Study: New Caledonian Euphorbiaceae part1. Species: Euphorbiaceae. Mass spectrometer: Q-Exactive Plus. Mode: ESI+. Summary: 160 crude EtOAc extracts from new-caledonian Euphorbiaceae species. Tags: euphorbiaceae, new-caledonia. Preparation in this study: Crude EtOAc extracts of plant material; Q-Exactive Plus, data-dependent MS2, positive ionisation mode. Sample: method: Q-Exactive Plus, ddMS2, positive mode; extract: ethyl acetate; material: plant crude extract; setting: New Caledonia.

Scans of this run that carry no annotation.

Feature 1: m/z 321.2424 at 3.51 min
x=81.0702; ab=27.7 / x=95.0858; ab=37.2 / x=105.0699; ab=29.3 /
x=131.0855; ab=27.0 / x=145.1008; ab=36.4 / x=161.1321; ab=35.3 /
x=173.1323; ab=33.6 / x=175.1478; ab=48.5 / x=201.1635; ab=66.7 /
x=211.1479; ab=23.2 / x=227.1784; ab=23.8 / x=239.1786; ab=33.8 /
x=267.2101; ab=64.9 / x=285.2207; ab=100.0

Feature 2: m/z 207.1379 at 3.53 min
x=97.0651; ab=25.6 / x=109.0649; ab=100.0 / x=111.0806; ab=79.4 /
x=115.9642; ab=73.5 / x=119.0854; ab=25.3 / x=147.1163; ab=42.3 /
x=149.0957; ab=30.7 / x=151.0753; ab=91.9 / x=165.1272; ab=25.8 /
x=179.0698; ab=47.2 / x=184.9691; ab=78.0 / x=189.1270; ab=41.3 /
x=192.0413; ab=27.1 / x=207.1374; ab=64.9

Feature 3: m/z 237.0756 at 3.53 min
x=55.9350; ab=27.4 / x=169.9324; ab=13.2 / x=176.0470; ab=18.1 /
x=178.0621; ab=8.4 / x=183.9117; ab=34.0 / x=191.0331; ab=11.5 /
x=193.0491; ab=13.2 / x=201.9224; ab=18.3 / x=203.9382; ab=11.3 /
x=204.0409; ab=14.4 / x=207.0281; ab=9.1 / x=213.9224; ab=48.3 /
x=222.0518; ab=35.2 / x=237.0754; ab=100.0

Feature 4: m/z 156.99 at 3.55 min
x=53.9397; ab=5.5 / x=72.9376; ab=4.8 / x=74.9380; ab=32.2 /
x=78.9974; ab=8.4 / x=92.9483; ab=9.9 / x=97.0078; ab=18.6 /
x=106.9921; ab=45.1 / x=110.0714; ab=4.3 / x=113.9636; ab=4.8 /
x=115.9641; ab=100.0 / x=125.0024; ab=59.7 / x=126.9554; ab=9.1 /
x=133.9500; ab=4.5 / x=133.9744; ab=19.1

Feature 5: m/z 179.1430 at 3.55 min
x=67.0547; ab=14.4 / x=81.0703; ab=51.3 / x=91.0545; ab=9.4 /
x=93.0701; ab=17.4 / x=95.0858; ab=41.8 / x=97.0650; ab=10.7 /
x=105.0700; ab=19.5 / x=107.0857; ab=12.4 / x=119.0855; ab=33.4 /
x=121.1012; ab=12.7 / x=133.1010; ab=25.8 / x=135.1166; ab=24.9 /
x=161.1322; ab=84.2 / x=179.1427; ab=100.0

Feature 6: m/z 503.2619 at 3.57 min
x=185.0419; ab=3.8 / x=341.2071; ab=0.6 / x=473.2509; ab=16.8 /
x=474.2540; ab=2.3 / x=503.2613; ab=100.0

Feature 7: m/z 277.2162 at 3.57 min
x=67.0548; ab=54.1 / x=69.0704; ab=36.2 / x=71.0861; ab=31.2 /
x=79.0548; ab=46.0 / x=81.0703; ab=66.9 / x=93.0702; ab=100.0 /
x=95.0857; ab=59.3 / x=105.0701; ab=31.7 / x=107.0857; ab=81.1 /
x=109.1013; ab=33.9 / x=121.1011; ab=52.6 / x=135.1167; ab=59.0 /
x=147.1165; ab=36.7 / x=277.2157; ab=59.8

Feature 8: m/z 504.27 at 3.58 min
x=185.0421; ab=2.3 / x=203.0509; ab=1.4 / x=473.2506; ab=31.3 /
x=474.2543; ab=15.3 / x=504.2645; ab=100.0

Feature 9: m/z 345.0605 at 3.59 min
x=285.0387; ab=11.8 / x=301.0327; ab=2.5 / x=312.0265; ab=2.6 /
x=313.0338; ab=100.0 / x=314.0385; ab=14.6 / x=315.0130; ab=10.7 /
x=329.0298; ab=5.0 / x=330.0366; ab=87.8 / x=331.0399; ab=8.4 /
x=345.0602; ab=68.9

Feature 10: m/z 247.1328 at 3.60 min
x=67.0548; ab=10.0 / x=93.0701; ab=11.3 / x=95.0858; ab=100.0 /
x=107.0858; ab=12.8 / x=109.1013; ab=66.9 / x=111.0445; ab=13.3 /
x=121.1011; ab=10.4 / x=137.0229; ab=18.6 / x=159.1169; ab=6.9 /
x=173.1324; ab=12.3 / x=183.1164; ab=9.8 / x=201.1272; ab=12.3 /
x=229.1220; ab=29.4 / x=247.1329; ab=16.9

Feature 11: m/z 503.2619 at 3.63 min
x=114.0913; ab=1.6 / x=141.8531; ab=1.4 / x=171.8261; ab=1.2 /
x=243.7761; ab=1.4 / x=299.0594; ab=1.3 / x=311.8179; ab=1.4 /
x=341.3126; ab=1.5 / x=473.2502; ab=13.3 / x=503.2610; ab=100.0

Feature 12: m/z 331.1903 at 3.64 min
x=105.0701; ab=3.9 / x=109.1012; ab=13.8 / x=119.0858; ab=3.9 /
x=123.0802; ab=3.5 / x=125.0960; ab=13.2 / x=135.0803; ab=7.6 /
x=147.0806; ab=3.7 / x=163.0750; ab=100.0 / x=163.1112; ab=5.0 /
x=177.0909; ab=21.2 / x=189.0915; ab=3.9 / x=211.1121; ab=4.1 /
x=271.1197; ab=5.0 / x=285.8531; ab=6.9

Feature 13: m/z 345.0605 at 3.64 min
x=114.0913; ab=3.1 / x=147.1174; ab=2.5 / x=285.0387; ab=13.0 /
x=301.0348; ab=2.2 / x=312.0262; ab=3.2 / x=313.0337; ab=100.0 /
x=313.0698; ab=3.7 / x=314.0386; ab=11.1 / x=315.0133; ab=13.9 /
x=329.0288; ab=7.4 / x=330.0365; ab=93.1 / x=331.0392; ab=9.1 /
x=345.0602; ab=70.7

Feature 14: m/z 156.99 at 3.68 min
x=53.9397; ab=7.2 / x=72.9376; ab=4.9 / x=74.9380; ab=29.4 /
x=78.9975; ab=9.7 / x=92.9484; ab=10.1 / x=97.0079; ab=20.6 /
x=106.9921; ab=47.0 / x=110.0713; ab=5.5 / x=113.9637; ab=4.9 /
x=115.9641; ab=100.0 / x=125.0025; ab=65.9 / x=126.9554; ab=9.9 /
x=133.9500; ab=5.7 / x=133.9745; ab=21.1

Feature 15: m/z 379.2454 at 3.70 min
x=245.1515; ab=2.7 / x=339.2698; ab=2.0 / x=379.2455; ab=100.0

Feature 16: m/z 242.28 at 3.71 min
x=113.9639; ab=5.2 / x=142.1590; ab=100.0 / x=143.1628; ab=3.8 /
x=163.1118; ab=4.2 / x=184.2063; ab=29.3 / x=186.2216; ab=58.2 /
x=190.8726; ab=4.6 / x=208.8837; ab=33.1 / x=209.8839; ab=3.7 /
x=226.8941; ab=4.5 / x=231.8995; ab=12.2 / x=236.8776; ab=16.6

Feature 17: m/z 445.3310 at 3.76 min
x=69.0706; ab=4.7 / x=81.0703; ab=4.5 / x=111.0437; ab=2.8 /
x=151.0752; ab=53.1 / x=152.0786; ab=2.6 / x=163.1487; ab=2.4 /
x=177.0907; ab=66.5 / x=178.0944; ab=3.5 / x=191.1062; ab=100.0 /
x=192.1098; ab=5.1 / x=205.1220; ab=51.4 / x=206.1260; ab=3.8 /
x=302.0961; ab=2.2 / x=346.7856; ab=2.5

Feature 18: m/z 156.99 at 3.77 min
x=53.9397; ab=5.3 / x=72.9376; ab=5.0 / x=74.9380; ab=31.8 /
x=78.9974; ab=7.4 / x=92.9484; ab=9.8 / x=97.0078; ab=18.4 /
x=106.9921; ab=44.1 / x=110.0713; ab=5.0 / x=113.9638; ab=4.3 /
x=115.9641; ab=100.0 / x=125.0024; ab=57.1 / x=126.9552; ab=7.4 /
x=133.9498; ab=4.3 / x=133.9745; ab=19.4

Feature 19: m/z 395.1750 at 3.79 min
x=98.0966; ab=100.0 / x=182.1537; ab=17.1 / x=311.1164; ab=53.8 /
x=312.1195; ab=4.7 / x=395.1731; ab=4.5

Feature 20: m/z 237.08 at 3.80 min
x=55.9350; ab=62.2 / x=64.9085; ab=17.8 / x=169.9324; ab=26.3 /
x=176.0460; ab=28.9 / x=183.9116; ab=65.8 / x=185.9275; ab=12.9 /
x=191.0330; ab=24.6 / x=193.0490; ab=26.6 / x=201.9224; ab=34.9 /
x=203.9385; ab=24.4 / x=204.0413; ab=27.8 / x=207.0294; ab=25.3 /
x=213.9222; ab=100.0 / x=222.0515; ab=58.5

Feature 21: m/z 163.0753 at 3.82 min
x=72.9377; ab=5.5 / x=79.0547; ab=6.6 / x=81.0703; ab=9.5 /
x=84.9601; ab=16.9 / x=93.0702; ab=13.6 / x=95.0858; ab=9.9 /
x=107.0857; ab=29.1 / x=113.9638; ab=20.6 / x=117.0700; ab=7.9 /
x=121.1012; ab=14.8 / x=131.9742; ab=5.8 / x=135.0803; ab=100.0 /
x=135.1164; ab=6.3 / x=163.0751; ab=75.4

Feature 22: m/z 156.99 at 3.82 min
x=53.9397; ab=5.4 / x=72.9375; ab=5.0 / x=74.9380; ab=30.0 /
x=78.9974; ab=8.0 / x=92.9483; ab=9.0 / x=97.0078; ab=15.7 /
x=106.9921; ab=38.3 / x=110.0714; ab=4.0 / x=113.9637; ab=4.7 /
x=115.9641; ab=100.0 / x=125.0025; ab=56.7 / x=126.9554; ab=7.7 /
x=133.9502; ab=3.9 / x=133.9745; ab=19.9

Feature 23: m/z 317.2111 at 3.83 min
x=64.8932; ab=21.4 / x=95.0859; ab=21.8 / x=107.0856; ab=44.8 /
x=119.0855; ab=44.4 / x=133.0646; ab=100.0 / x=133.1012; ab=21.5 /
x=145.1013; ab=23.8 / x=147.0803; ab=44.4 / x=161.0957; ab=34.2 /
x=173.0598; ab=25.4 / x=175.0755; ab=30.0 / x=281.1883; ab=24.6 /
x=299.2002; ab=39.0 / x=317.2106; ab=31.4

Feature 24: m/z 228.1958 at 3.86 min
x=55.0549; ab=20.7 / x=64.0976; ab=15.2 / x=67.0548; ab=30.6 /
x=69.0704; ab=23.8 / x=81.0703; ab=45.4 / x=83.0859; ab=38.2 /
x=95.0858; ab=100.0 / x=97.1015; ab=27.2 / x=109.1013; ab=66.9 /
x=119.0857; ab=13.0 / x=123.1169; ab=10.5 / x=133.1008; ab=17.1 /
x=175.1477; ab=23.1 / x=212.0654; ab=25.4

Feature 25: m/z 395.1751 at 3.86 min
x=98.0967; ab=100.0 / x=182.1537; ab=15.0 / x=311.1164; ab=49.0 /
x=312.1191; ab=2.2

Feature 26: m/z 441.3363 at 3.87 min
x=81.0702; ab=73.7 / x=83.0857; ab=20.6 / x=95.0858; ab=100.0 /
x=109.1012; ab=56.5 / x=121.1009; ab=13.3 / x=123.1169; ab=42.3 /
x=135.1170; ab=11.8 / x=137.1322; ab=98.3 / x=145.1011; ab=10.5 /
x=149.1318; ab=12.4 / x=173.1319; ab=10.7 / x=185.1328; ab=12.0 /
x=191.1793; ab=10.1 / x=199.1477; ab=13.3

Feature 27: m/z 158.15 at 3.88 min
x=55.9351; ab=43.4 / x=57.0705; ab=11.1 / x=78.9975; ab=10.5 /
x=90.9481; ab=9.3 / x=97.0079; ab=24.7 / x=102.0916; ab=43.5 /
x=106.9921; ab=60.7 / x=117.9595; ab=14.5 / x=125.0025; ab=75.3 /
x=128.9507; ab=51.4 / x=135.9452; ab=25.8 / x=146.9612; ab=17.6 /
x=153.9557; ab=10.3 / x=158.1538; ab=100.0

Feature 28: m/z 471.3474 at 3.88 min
x=95.0859; ab=27.2 / x=107.0857; ab=23.4 / x=119.0856; ab=28.5 /
x=121.1015; ab=23.2 / x=133.1011; ab=18.1 / x=159.1167; ab=18.4 /
x=161.1325; ab=19.5 / x=173.1322; ab=18.5 / x=175.1476; ab=34.0 /
x=177.1636; ab=47.8 / x=187.1485; ab=31.8 / x=189.1631; ab=31.2 /
x=201.1637; ab=53.1 / x=205.1585; ab=100.0

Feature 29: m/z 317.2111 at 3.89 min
x=55.0548; ab=22.3 / x=95.0858; ab=36.2 / x=107.0858; ab=26.3 /
x=119.0857; ab=31.3 / x=147.0803; ab=100.0 / x=161.0596; ab=34.9 /
x=163.0757; ab=25.7 / x=165.0914; ab=23.7 / x=173.0595; ab=71.0 /
x=175.0754; ab=60.0 / x=179.1070; ab=46.2 / x=187.0752; ab=38.1 /
x=247.1684; ab=50.3 / x=317.2108; ab=80.6

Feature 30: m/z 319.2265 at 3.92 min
x=93.0701; ab=35.0 / x=95.0858; ab=44.1 / x=107.0856; ab=38.3 /
x=109.1014; ab=40.6 / x=119.0856; ab=33.8 / x=121.1013; ab=32.0 /
x=135.1167; ab=91.9 / x=145.1012; ab=35.2 / x=159.1169; ab=40.2 /
x=161.1324; ab=38.8 / x=199.1483; ab=36.6 / x=283.2051; ab=38.3 /
x=301.2166; ab=35.1 / x=319.2262; ab=100.0

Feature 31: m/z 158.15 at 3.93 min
x=55.9351; ab=61.7 / x=78.9975; ab=17.1 / x=90.9480; ab=12.9 /
x=97.0079; ab=32.5 / x=102.0915; ab=39.6 / x=106.9921; ab=86.4 /
x=107.9506; ab=11.4 / x=117.9596; ab=20.6 / x=125.0025; ab=100.0 /
x=128.9507; ab=71.6 / x=135.9452; ab=35.3 / x=146.9611; ab=21.0 /
x=153.9556; ab=12.8 / x=158.1537; ab=81.3

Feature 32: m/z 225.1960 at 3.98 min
x=55.0547; ab=2.5 / x=61.0402; ab=8.7 / x=83.0859; ab=14.9 /
x=100.1123; ab=82.7 / x=101.1156; ab=2.7 / x=143.1176; ab=19.4 /
x=192.9111; ab=2.4 / x=220.9057; ab=3.0 / x=225.1958; ab=100.0

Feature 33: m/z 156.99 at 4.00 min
x=53.9397; ab=5.7 / x=72.9376; ab=4.2 / x=74.9380; ab=31.5 /
x=78.9974; ab=7.8 / x=92.9484; ab=10.1 / x=97.0078; ab=16.6 /
x=106.9921; ab=43.0 / x=110.0712; ab=4.6 / x=113.9638; ab=4.3 /
x=115.9641; ab=100.0 / x=125.0025; ab=53.4 / x=126.9554; ab=6.9 /
x=133.9501; ab=4.0 / x=133.9745; ab=18.8

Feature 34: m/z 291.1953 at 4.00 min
x=67.0548; ab=33.8 / x=79.0546; ab=46.7 / x=81.0704; ab=78.8 /
x=93.0701; ab=39.3 / x=97.1016; ab=40.2 / x=107.0856; ab=41.7 /
x=117.0701; ab=39.6 / x=119.0855; ab=100.0 / x=121.1014; ab=32.3 /
x=131.0854; ab=33.8 / x=135.0805; ab=49.3 / x=145.1010; ab=55.7 /
x=147.0803; ab=63.1 / x=151.0751; ab=48.3

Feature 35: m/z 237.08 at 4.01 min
x=55.9350; ab=57.8 / x=169.9325; ab=26.7 / x=176.0466; ab=35.1 /
x=178.0621; ab=12.9 / x=183.9118; ab=70.9 / x=191.0334; ab=19.9 /
x=193.0493; ab=26.0 / x=201.9228; ab=36.9 / x=203.9380; ab=22.3 /
x=204.0416; ab=27.1 / x=207.0277; ab=29.7 / x=213.9224; ab=100.0 /
x=219.9332; ab=11.7 / x=222.0519; ab=63.7

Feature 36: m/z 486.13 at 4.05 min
x=121.0284; ab=56.9 / x=122.0320; ab=6.7 / x=311.0547; ab=6.7 /
x=322.0812; ab=9.1 / x=323.0897; ab=19.8 / x=346.0850; ab=7.3 /
x=349.0701; ab=100.0 / x=350.0732; ab=40.3 / x=365.1013; ab=25.1 /
x=366.1057; ab=11.0 / x=367.0796; ab=6.6 / x=467.1108; ab=31.6 /
x=468.1155; ab=20.9 / x=486.1257; ab=51.4

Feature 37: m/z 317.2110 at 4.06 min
x=81.0702; ab=29.1 / x=95.0857; ab=35.8 / x=107.0856; ab=32.3 /
x=119.0855; ab=25.1 / x=131.0853; ab=27.1 / x=145.1006; ab=28.1 /
x=147.0804; ab=93.2 / x=171.1164; ab=27.5 / x=173.0594; ab=65.5 /
x=175.0751; ab=70.8 / x=187.0752; ab=52.0 / x=281.1899; ab=23.5 /
x=299.2005; ab=25.8 / x=317.2101; ab=100.0

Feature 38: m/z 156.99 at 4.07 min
x=53.9397; ab=4.3 / x=72.9375; ab=4.2 / x=74.9380; ab=31.1 /
x=78.9975; ab=6.7 / x=92.9483; ab=10.4 / x=97.0078; ab=13.6 /
x=106.9921; ab=32.7 / x=110.0714; ab=3.9 / x=113.9638; ab=4.5 /
x=114.9669; ab=3.4 / x=115.9641; ab=100.0 / x=125.0024; ab=46.6 /
x=126.9554; ab=6.7 / x=133.9744; ab=21.7

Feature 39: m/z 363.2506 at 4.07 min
x=63.9461; ab=1.6 / x=63.9496; ab=11.0 / x=345.2398; ab=0.9 /
x=363.2501; ab=100.0

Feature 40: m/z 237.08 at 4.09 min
x=55.9350; ab=61.4 / x=169.9325; ab=30.9 / x=176.0464; ab=37.2 /
x=178.0620; ab=15.0 / x=183.9118; ab=67.9 / x=191.0334; ab=24.3 /
x=193.0492; ab=25.3 / x=201.9221; ab=46.6 / x=203.9383; ab=31.6 /
x=204.0417; ab=28.9 / x=207.0284; ab=32.0 / x=213.9221; ab=100.0 /
x=214.9235; ab=12.9 / x=222.0518; ab=76.5

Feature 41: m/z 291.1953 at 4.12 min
x=55.0550; ab=32.9 / x=67.0548; ab=43.0 / x=79.0546; ab=52.1 /
x=81.0703; ab=67.4 / x=91.0545; ab=34.7 / x=93.0701; ab=36.5 /
x=97.1013; ab=56.8 / x=105.0699; ab=39.5 / x=107.0856; ab=41.7 /
x=117.0701; ab=37.3 / x=119.0855; ab=99.9 / x=131.0852; ab=39.2 /
x=145.1010; ab=33.4 / x=147.0801; ab=100.0

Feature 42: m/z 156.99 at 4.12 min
x=53.9397; ab=4.1 / x=72.9376; ab=3.4 / x=74.9380; ab=32.3 /
x=78.9974; ab=6.1 / x=92.9484; ab=10.0 / x=97.0078; ab=13.8 /
x=106.9921; ab=33.9 / x=110.0714; ab=3.7 / x=113.9637; ab=3.8 /
x=114.9654; ab=3.4 / x=115.9641; ab=100.0 / x=125.0024; ab=43.4 /
x=126.9553; ab=6.6 / x=133.9745; ab=19.2

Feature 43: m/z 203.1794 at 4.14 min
x=81.0702; ab=20.3 / x=84.9598; ab=8.8 / x=93.0703; ab=13.9 /
x=95.0858; ab=56.8 / x=105.0700; ab=18.7 / x=107.0856; ab=30.3 /
x=109.1012; ab=33.1 / x=119.0856; ab=21.2 / x=121.1012; ab=16.8 /
x=133.1011; ab=19.2 / x=147.1164; ab=41.1 / x=161.1321; ab=14.1 /
x=175.1477; ab=8.3 / x=203.1791; ab=100.0

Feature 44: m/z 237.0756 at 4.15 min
x=55.9350; ab=25.3 / x=169.9327; ab=13.2 / x=176.0468; ab=13.8 /
x=178.0624; ab=9.4 / x=183.9119; ab=27.6 / x=191.0333; ab=11.5 /
x=193.0494; ab=8.3 / x=201.9224; ab=18.2 / x=203.9381; ab=7.6 /
x=204.0413; ab=9.3 / x=207.0290; ab=13.0 / x=213.9224; ab=43.7 /
x=222.0519; ab=29.0 / x=237.0755; ab=100.0

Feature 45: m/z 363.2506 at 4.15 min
x=63.9085; ab=2.0 / x=63.9120; ab=11.2 / x=66.8909; ab=0.5 /
x=82.8995; ab=0.7 / x=119.0758; ab=0.7 / x=119.0849; ab=0.9 /
x=197.9733; ab=0.6 / x=345.2378; ab=0.8 / x=363.2501; ab=100.0

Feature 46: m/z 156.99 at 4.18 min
x=53.9397; ab=4.5 / x=72.9377; ab=3.5 / x=74.9380; ab=30.0 /
x=78.9974; ab=6.9 / x=92.9484; ab=11.1 / x=97.0078; ab=15.3 /
x=106.9921; ab=35.0 / x=110.0714; ab=3.6 / x=113.9638; ab=3.4 /
x=114.9654; ab=3.2 / x=115.9641; ab=100.0 / x=125.0025; ab=43.5 /
x=126.9554; ab=6.5 / x=133.9745; ab=19.2

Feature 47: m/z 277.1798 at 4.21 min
x=67.0547; ab=5.1 / x=81.0702; ab=17.8 / x=93.0699; ab=9.2 /
x=95.0857; ab=8.9 / x=107.0857; ab=7.0 / x=109.0653; ab=10.0 /
x=111.0443; ab=12.3 / x=119.0857; ab=5.3 / x=121.1013; ab=7.7 /
x=133.1014; ab=6.8 / x=135.1169; ab=6.9 / x=137.0595; ab=100.0 /
x=147.1165; ab=7.0 / x=149.1321; ab=4.9

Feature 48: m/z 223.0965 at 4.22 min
x=55.9350; ab=5.6 / x=62.0190; ab=19.2 / x=71.9299; ab=6.3 /
x=93.0702; ab=5.7 / x=137.9641; ab=11.7 / x=149.0231; ab=100.0 /
x=155.9746; ab=65.5 / x=156.9823; ab=22.0 / x=159.9462; ab=6.6 /
x=163.0388; ab=6.8 / x=177.9559; ab=40.9 / x=190.0258; ab=14.6 /
x=200.9727; ab=7.2 / x=208.0362; ab=16.2

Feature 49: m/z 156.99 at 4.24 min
x=53.9398; ab=4.4 / x=72.9376; ab=4.1 / x=74.9380; ab=31.0 /
x=78.9975; ab=7.1 / x=92.9484; ab=11.0 / x=97.0079; ab=14.1 /
x=106.9922; ab=35.1 / x=110.0715; ab=3.7 / x=113.9639; ab=3.0 /
x=115.9642; ab=100.0 / x=125.0026; ab=48.3 / x=126.9554; ab=5.9 /
x=133.9502; ab=3.1 / x=133.9746; ab=19.1

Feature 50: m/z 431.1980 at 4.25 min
x=119.0603; ab=3.5 / x=195.0916; ab=10.6 / x=220.0867; ab=100.0 /
x=221.0902; ab=7.2 / x=237.1134; ab=23.6 / x=313.1443; ab=53.3 /
x=314.1480; ab=6.6 / x=431.1975; ab=88.1

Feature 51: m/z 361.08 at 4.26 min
x=286.0418; ab=6.6 / x=300.0577; ab=8.5 / x=301.0652; ab=5.5 /
x=302.0368; ab=5.6 / x=314.0374; ab=16.4 / x=315.0410; ab=5.9 /
x=329.0611; ab=55.2 / x=330.0319; ab=19.8 / x=330.0646; ab=14.2 /
x=331.0342; ab=6.8 / x=344.0503; ab=13.8 / x=345.0558; ab=100.0 /
x=346.0578; ab=32.4 / x=361.0817; ab=25.7

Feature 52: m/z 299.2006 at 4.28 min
x=95.0859; ab=33.1 / x=135.0806; ab=25.7 / x=135.1167; ab=25.7 /
x=173.0962; ab=24.5 / x=175.1116; ab=26.6 / x=185.0959; ab=39.2 /
x=197.0960; ab=100.0 / x=199.1114; ab=40.2 / x=211.1118; ab=49.3 /
x=211.1473; ab=24.7 / x=217.1226; ab=42.5 / x=225.1266; ab=24.6 /
x=281.1894; ab=80.5 / x=299.2003; ab=72.0

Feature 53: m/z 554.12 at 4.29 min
x=121.0284; ab=4.1 / x=167.0337; ab=7.4 / x=349.0704; ab=8.5 /
x=387.0862; ab=6.3 / x=388.0894; ab=2.9 / x=391.0808; ab=27.8 /
x=392.0843; ab=10.0 / x=417.0601; ab=47.1 / x=418.0634; ab=20.0 /
x=435.0704; ab=5.8 / x=436.0742; ab=2.8 / x=511.1020; ab=8.3 /
x=512.1056; ab=5.1 / x=554.1161; ab=100.0

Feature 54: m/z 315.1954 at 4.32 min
x=95.0859; ab=9.4 / x=121.1013; ab=13.8 / x=123.1170; ab=12.3 /
x=135.0807; ab=10.6 / x=147.0805; ab=10.3 / x=159.0806; ab=13.4 /
x=163.0754; ab=85.2 / x=165.1273; ab=100.0 / x=171.0802; ab=12.6 /
x=189.0910; ab=28.4 / x=213.0916; ab=12.4 / x=229.1220; ab=22.0 /
x=297.1855; ab=8.9 / x=315.1937; ab=10.4

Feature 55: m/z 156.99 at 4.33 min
x=53.9398; ab=3.8 / x=72.9376; ab=4.1 / x=74.9381; ab=31.5 /
x=78.9975; ab=6.1 / x=92.9484; ab=9.9 / x=97.0079; ab=13.4 /
x=106.9922; ab=33.1 / x=110.0715; ab=3.8 / x=113.9638; ab=4.3 /
x=114.9670; ab=2.6 / x=115.9642; ab=100.0 / x=125.0026; ab=41.9 /
x=126.9554; ab=5.1 / x=133.9745; ab=19.9

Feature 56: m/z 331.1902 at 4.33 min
x=97.0650; ab=14.1 / x=125.0962; ab=12.6 / x=160.0882; ab=13.1 /
x=163.0752; ab=8.4 / x=197.0963; ab=13.5 / x=200.1197; ab=11.1 /
x=201.1280; ab=16.9 / x=213.1272; ab=7.7 / x=241.1221; ab=8.7 /
x=241.1584; ab=11.1 / x=283.1693; ab=45.3 / x=285.8526; ab=9.4 /
x=298.1922; ab=100.0 / x=299.1973; ab=12.2

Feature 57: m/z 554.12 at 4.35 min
x=121.0285; ab=5.8 / x=167.0338; ab=80.2 / x=185.0443; ab=18.9 /
x=270.0516; ab=4.6 / x=349.0703; ab=5.8 / x=387.0863; ab=4.8 /
x=389.1018; ab=100.0 / x=391.0809; ab=19.5 / x=392.0849; ab=7.6 /
x=415.0811; ab=22.8 / x=417.0601; ab=32.8 / x=418.0641; ab=12.2 /
x=511.1011; ab=5.9 / x=554.1162; ab=68.8

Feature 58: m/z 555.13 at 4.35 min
x=67.0184; ab=4.0 / x=121.0285; ab=3.4 / x=167.0337; ab=93.3 /
x=168.0372; ab=3.5 / x=185.0443; ab=17.8 / x=193.0493; ab=2.2 /
x=270.0520; ab=3.2 / x=363.0852; ab=2.5 / x=389.1017; ab=100.0 /
x=390.1049; ab=10.7 / x=415.0808; ab=22.1 / x=416.0839; ab=3.3 /
x=418.0634; ab=3.7 / x=555.1248; ab=11.4

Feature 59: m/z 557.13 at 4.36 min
x=67.0184; ab=5.5 / x=121.0285; ab=3.0 / x=167.0337; ab=83.8 /
x=168.0370; ab=35.2 / x=169.0387; ab=5.7 / x=185.0443; ab=25.6 /
x=186.0476; ab=10.3 / x=389.1016; ab=36.1 / x=390.1049; ab=100.0 /
x=391.1076; ab=26.5 / x=415.0806; ab=6.9 / x=416.0842; ab=20.9 /
x=417.0867; ab=6.6 / x=557.1339; ab=4.5

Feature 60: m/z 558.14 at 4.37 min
x=67.0185; ab=6.6 / x=167.0339; ab=82.8 / x=168.0373; ab=43.5 /
x=169.0388; ab=25.7 / x=185.0444; ab=23.0 / x=186.0480; ab=12.3 /
x=187.0499; ab=7.3 / x=389.1017; ab=26.2 / x=390.1053; ab=53.6 /
x=391.1081; ab=100.0 / x=392.1105; ab=25.2 / x=416.0836; ab=11.0 /
x=417.0880; ab=21.1 / x=418.0892; ab=6.8
